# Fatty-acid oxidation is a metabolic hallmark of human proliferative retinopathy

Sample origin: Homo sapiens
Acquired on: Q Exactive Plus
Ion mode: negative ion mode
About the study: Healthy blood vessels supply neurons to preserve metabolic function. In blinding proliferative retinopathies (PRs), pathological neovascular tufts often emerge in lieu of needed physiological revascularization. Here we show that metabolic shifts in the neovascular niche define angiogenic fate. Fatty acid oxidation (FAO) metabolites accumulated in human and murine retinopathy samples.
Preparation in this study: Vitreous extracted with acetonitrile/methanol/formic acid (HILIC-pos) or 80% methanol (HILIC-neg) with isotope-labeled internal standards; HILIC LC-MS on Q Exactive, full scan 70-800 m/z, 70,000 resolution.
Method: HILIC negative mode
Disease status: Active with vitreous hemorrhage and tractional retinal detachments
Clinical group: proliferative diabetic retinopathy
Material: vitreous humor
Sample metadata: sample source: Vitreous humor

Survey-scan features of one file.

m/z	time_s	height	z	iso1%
156.944	134	1.6e5	-	-
212.086	134	6.6e5	-	-
175.050	134	2.0e5	-	-
123.012	134	9.1e5	-	-
76.970	134	1.6e6	-	-
130.087	135	3.4e5	-	-
241.093	135	2.1e5	-	-
202.986	135	1.6e5	-	-
175.035	135	1.8e5	-	-
130.087	136	7.0e5	-	-
95.014	136	1.6e5	-	-
177.040	136	1.0e6	-	-
90.986	136	8.4e5	-	-
141.001	136	1.3e5	-	-
175.053	136	1.6e5	-	-
212.058	136	1.3e5	-	-
158.119	137	1.7e5	-	-
182.979	137	1.6e5	-	-
175.035	137	2.1e5	-	-
181.010	137	1.3e5	-	-
100.934	138	7.3e5	-	-
175.051	138	2.2e5	-	-
260.956	138	1.4e5	-	-
201.989	139	2.0e5	-	-
345.014	139	1.6e5	-	-
128.072	139	4.7e5	-	-
299.063	139	4.1e5	-	-
176.984	139	3.7e5	-	-
110.993	139	1.8e5	-	-
169.963	139	1.8e5	-	-
292.892	139	1.6e5	-	-
141.001	139	1.4e5	-	-
71.014	139	5.0e5	-	-
123.012	140	9.2e5	-	-
330.998	140	1.8e5	-	-
246.995	140	2.0e5	-	-
199.171	140	1.3e5	-	-
168.963	140	1.5e6	-	-
101.024	140	7.5e5	-	-
254.961	140	2.2e5	-	-
233.924	140	1.9e5	-	-
271.031	140	1.4e5	-	-
155.002	140	5.6e5	-	-
212.061	140	2.2e5	-	-
257.046	141	2.3e5	-	-
267.036	141	5.2e5	-	-
212.061	141	2.2e5	-	-
312.987	141	1.6e5	-	-
130.082	141	2.2e5	-	-
188.978	141	1.6e5	-	-
77.970	141	1.5e5	-	-
76.970	142	1.7e6	-	-
158.119	142	3.0e5	-	-
129.019	142	1.4e5	-	-
88.040	142	8.4e5	-	-
175.036	142	2.5e5	-	-
208.935	142	1.9e5	-	-
130.081	143	2.9e5	-	-
85.029	144	1.6e5	-	-
286.046	144	1.5e5	-	-
212.061	144	2.4e5	-	-
144.103	144	3.5e5	-	-
146.966	144	1.6e5	-	-
171.139	144	1.4e5	-	-
131.093	144	1.3e5	-	-
165.042	145	1.6e5	-	-
179.048	145	1.3e5	-	-
377.086	145	5.6e5	-	-
404.105	145	3.0e5	-	-
73.029	145	1.5e5	-	-
287.044	145	1.5e5	-	-
163.061	145	1.4e5	-	-
291.102	145	1.4e5	-	-
177.040	146	1.3e6	-	-
229.058	146	5.7e5	1	7
341.109	146	2.9e5	-	-
157.033	146	2.0e5	-	-
179.065	146	1.6e5	-	-
400.092	146	1.6e5	-	-
109.996	146	2.7e5	-	-
121.030	146	1.8e5	-	-
261.058	146	1.8e5	-	-
130.079	146	1.9e5	-	-
130.095	147	2.2e5	-	-
294.094	147	1.7e5	-	-
324.149	147	1.4e5	-	-
130.082	147	8.9e5	-	-
358.154	147	1.8e5	-	-
130.041	147	1.5e5	-	-
283.164	148	8.2e5	-	-
326.146	148	3.2e5	-	-
327.181	148	1.3e5	-	-
226.075	148	3.6e5	-	-
170.080	148	1.9e5	-	-
286.050	148	1.4e5	-	-
379.083	148	2.0e5	-	-
370.191	148	1.9e5	-	-
472.204	148	1.7e5	-	-
284.268	148	1.4e5	-	-
304.053	149	1.2e6	-	-
283.139	149	5.0e5	1	7
225.062	149	2.0e5	-	-
284.168	149	1.5e5	-	-
132.094	149	2.8e5	-	-
145.014	149	1.6e5	-	-
318.068	149	6.5e5	-	-
198.075	149	1.7e5	-	-
306.050	149	1.3e5	-	-
76.970	149	1.6e6	-	-
175.037	149	2.1e5	-	-
179.064	149	1.7e5	-	-
241.082	149	1.3e5	-	-
161.046	150	1.2e6	-	-
184.095	150	4.1e5	-	-
213.093	150	3.7e5	-	-
173.009	150	2.9e5	-	-
286.105	150	1.5e5	-	-
359.120	150	1.5e5	-	-
472.179	150	3.3e5	-	-
180.060	150	1.5e6	1	20
119.017	150	8.3e5	-	-
156.103	150	2.7e5	-	-
179.048	151	1.7e5	-	-
76.970	151	1.6e6	-	-
240.081	151	5.7e5	-	-
221.012	151	4.1e5	-	-
89.044	151	2.0e5	-	-
136.991	151	1.7e5	-	-
130.093	151	6.9e5	-	-
105.019	151	3.9e5	-	-
111.761	151	1.3e5	-	-
334.144	152	1.3e5	-	-
105.989	152	1.7e5	-	-
212.067	153	1.0e6	-	-
175.037	153	1.8e5	-	-
152.044	153	3.2e5	-	-
305.053	153	1.4e5	-	-
76.970	153	1.5e6	-	-
283.114	154	7.8e5	-	-
215.040	154	1.6e5	-	-
130.094	154	4.1e5	-	-
175.051	154	2.7e5	-	-
188.021	154	1.6e5	-	-
287.044	154	1.6e5	-	-
121.030	154	1.6e5	-	-
468.287	154	1.3e5	-	-
152.044	155	3.5e5	-	-
112.052	155	1.7e5	-	-
169.963	155	1.4e5	-	-
208.935	155	2.2e5	-	-
286.047	155	1.6e5	-	-
173.958	155	1.4e6	-	-
232.979	156	4.7e5	-	-
99.007	156	2.2e5	-	-
292.946	156	1.4e5	-	-
232.925	157	1.2e6	-	-
188.970	157	7.2e5	-	-
246.940	157	5.7e5	-	-
286.050	157	1.5e5	-	-
174.955	157	9.8e5	-	-
196.994	157	3.6e5	-	-
175.035	157	2.3e5	-	-
187.973	157	9.9e5	-	-
155.947	157	3.9e5	-	-
247.041	158	6.5e5	-	-
212.061	158	2.3e5	-	-
234.921	158	1.3e5	-	-
292.891	158	1.3e5	-	-
88.040	158	1.4e6	-	-
95.980	158	2.3e5	-	-
256.236	158	1.6e5	-	-
76.970	158	1.6e6	-	-
174.962	158	2.3e5	-	-
202.986	158	1.4e5	-	-
156.944	159	2.6e5	-	-
117.069	159	1.8e5	-	-
125.018	159	1.8e5	-	-
201.026	159	2.3e5	-	-
253.021	160	1.5e6	-	-
130.944	160	2.9e5	-	-
137.036	160	2.3e5	-	-
254.961	160	2.1e5	-	-
246.995	160	1.9e5	-	-
132.996	160	1.4e5	-	-
197.032	160	7.1e5	1	10
220.119	160	6.6e5	-	-
100.934	160	6.4e5	-	-
205.054	160	2.4e5	-	-
211.010	160	2.0e5	-	-
330.998	160	1.9e5	-	-
381.232	160	1.8e5	-	-
473.283	160	1.7e5	-	-
116.067	161	4.3e5	-	-
100.533	161	1.3e5	-	-
351.221	161	1.5e5	-	-
353.201	162	3.3e5	-	-
227.202	162	1.6e5	-	-
118.078	162	1.6e5	-	-
514.302	162	1.5e5	-	-
142.020	162	1.0e6	-	-
119.017	162	7.7e5	-	-
212.085	162	5.5e5	-	-
212.061	162	3.4e5	-	-
290.037	162	1.1e6	-	-
155.002	162	7.0e5	-	-
274.060	162	2.6e5	-	-
154.062	162	1.4e5	-	-
383.120	162	1.6e5	-	-
337.206	163	3.6e5	-	-
351.094	163	2.7e5	-	-
73.089	163	2.7e5	-	-
339.185	163	1.3e5	-	-
188.978	163	1.5e5	-	-
140.047	163	1.4e5	-	-
296.135	163	7.5e5	1	16
118.076	163	5.1e5	-	-
117.069	163	4.2e5	-	-
156.064	163	4.1e5	-	-
310.133	163	2.0e5	-	-
119.017	164	8.7e5	-	-
304.053	164	6.6e5	1	6
199.078	164	6.2e5	-	-
174.030	164	1.4e5	-	-
141.011	164	2.5e5	-	-
337.136	164	1.8e5	-	-
284.268	164	1.4e5	-	-
314.104	164	1.7e5	-	-
362.081	164	1.6e5	-	-
143.035	164	1.5e5	-	-
116.080	164	1.5e5	-	-
271.085	164	1.2e6	-	-
116.068	164	6.1e5	-	-
280.078	164	5.1e5	-	-
194.053	164	4.0e5	-	-
146.966	164	2.3e5	-	-
365.110	164	2.0e5	-	-
316.117	164	1.5e5	-	-
170.080	165	8.2e5	1	6
116.068	165	8.0e5	-	-
208.069	165	6.0e5	-	-
209.066	165	5.8e5	-	-
309.175	165	5.3e5	-	-
211.065	165	4.3e5	-	-
212.061	165	3.0e5	-	-
201.049	165	2.9e5	-	-
220.065	165	2.4e5	-	-
238.067	165	1.9e5	-	-
116.078	165	1.8e5	-	-
202.054	165	1.6e5	-	-
212.092	165	1.4e5	-	-
160.912	165	3.9e5	-	-
291.102	165	1.9e5	-	-
86.000	165	3.7e5	-	-
195.051	165	2.8e5	-	-
85.164	165	1.7e5	-	-
318.069	165	1.4e5	-	-
568.387	165	1.3e5	-	-
416.270	166	2.8e5	1	32
307.195	166	2.3e5	-	-
233.046	166	2.2e5	-	-
247.062	166	1.4e5	-	-
177.040	166	1.4e6	-	-
263.107	166	2.0e5	-	-
295.159	166	2.0e5	-	-
141.011	166	4.1e5	-	-
334.144	166	1.9e5	-	-
293.180	167	7.3e5	-	-
158.912	167	4.4e5	-	-
257.070	167	4.4e5	-	-
390.255	167	3.3e5	1	14
493.318	167	2.7e5	1	27
432.265	167	1.9e5	-	-
459.312	168	1.9e5	-	-
99.006	168	1.3e6	-	-
117.001	168	1.9e5	-	-
102.056	168	1.1e6	-	-
85.027	168	1.6e5	-	-
176.984	169	5.0e5	-	-
130.087	169	1.1e6	-	-
141.011	169	9.5e5	-	-
194.057	169	5.4e5	-	-
434.300	169	2.7e5	-	-
497.313	169	1.7e5	-	-
71.014	169	1.7e5	-	-
243.030	169	1.3e5	-	-
265.148	169	1.5e6	1	13
414.255	169	2.5e5	-	-
475.307	169	1.9e5	1	36
253.117	169	1.7e5	-	-
391.238	169	1.7e5	-	-
406.250	169	1.7e5	-	-
420.265	169	1.6e5	-	-
171.139	169	1.6e5	-	-
250.108	170	1.7e5	-	-
461.291	170	1.7e5	-	-
112.986	170	1.5e5	-	-
182.044	170	4.2e5	-	-
100.497	170	2.5e5	-	-
168.064	170	5.2e5	-	-
169.017	170	3.0e5	-	-
463.307	170	2.8e5	1	35
537.343	170	2.7e5	-	-
340.144	171	3.2e5	-	-
492.286	171	2.7e5	-	-
249.977	171	2.6e5	-	-
178.087	171	2.5e5	-	-
510.296	171	1.4e5	-	-
525.343	171	6.9e5	-	-
251.132	171	2.5e5	-	-
435.276	171	2.1e5	1	25
251.101	171	2.6e5	-	-
489.284	171	1.6e5	-	-
154.049	171	1.6e5	-	-
408.284	171	2.8e5	-	-
448.260	171	1.5e5	-	-
184.059	172	8.8e5	1	11
508.317	172	3.1e5	-	-
326.128	172	2.8e5	-	-
289.073	172	2.2e5	-	-
526.346	172	2.0e5	-	-
551.359	172	1.9e5	-	-
236.052	172	1.5e5	-	-
581.371	172	1.5e5	-	-
482.302	172	2.3e5	-	-
481.318	172	1.9e5	1	24
431.281	172	1.3e5	-	-
486.315	172	1.4e5	-	-
400.058	172	1.4e5	-	-
499.328	172	3.4e5	-	-
142.023	172	2.8e5	-	-
467.302	172	2.7e5	-	-
119.035	172	1.7e5	-	-
250.145	173	1.2e6	1	18
192.070	173	4.8e5	-	-
339.200	173	4.7e5	1	24
235.112	173	2.2e5	-	-
175.036	173	2.2e5	-	-
209.073	173	2.0e5	-	-
71.014	173	1.5e5	-	-
467.011	173	1.4e5	-	-
328.985	173	1.3e5	-	-
177.040	173	9.4e5	1	10
278.062	173	7.3e5	-	-
299.117	173	6.5e5	1	18
225.080	173	3.6e5	-	-
468.286	173	3.2e5	-	-
267.091	173	2.7e5	-	-
303.005	173	2.5e5	-	-
318.055	173	1.9e5	-	-
439.307	173	1.9e5	-	-
554.372	173	1.9e5	-	-
506.302	173	1.7e5	-	-
174.059	173	2.7e5	-	-
235.017	173	1.7e5	-	-
208.073	173	1.1e6	-	-
360.065	173	7.0e5	-	-
278.154	173	1.4e5	-	-
606.076	174	1.4e5	-	-
248.997	174	1.3e5	-	-
127.051	174	1.6e6	-	-
442.069	174	5.3e5	-	-
197.063	174	5.1e5	-	-
297.147	174	5.8e5	-	-
141.005	174	2.5e5	-	-
246.981	174	2.4e5	-	-
325.185	175	1.0e6	1	21
494.302	175	5.1e5	-	-
512.331	175	3.4e5	-	-
148.999	175	1.7e5	-	-
448.260	175	1.3e5	-	-
312.172	175	2.5e5	-	-
524.071	175	2.3e5	-	-
331.000	175	2.3e5	-	-
128.055	175	1.4e5	-	-
195.058	175	1.3e5	-	-
209.055	175	7.6e5	-	-
311.169	176	1.3e6	-	-
385.008	176	3.1e5	-	-
102.056	176	3.3e5	-	-
127.051	176	1.6e6	-	-
413.004	176	2.0e5	-	-
109.004	176	1.3e5	-	-
291.058	177	2.0e5	-	-
297.154	177	4.3e5	1	24
455.064	177	1.3e5	-	-
127.051	177	1.3e6	-	-
149.047	177	5.1e5	-	-
313.054	178	1.4e5	-	-
319.077	178	1.9e5	-	-
127.051	178	1.3e6	-	-
374.132	178	2.9e5	-	-
216.031	178	2.1e5	-	-
394.053	178	6.7e5	-	-
212.086	178	5.1e5	-	-
476.056	178	5.1e5	-	-
317.021	178	2.9e5	-	-
202.052	178	2.6e5	-	-
100.040	178	1.9e5	-	-
278.032	178	1.4e5	-	-
558.061	179	3.7e5	-	-
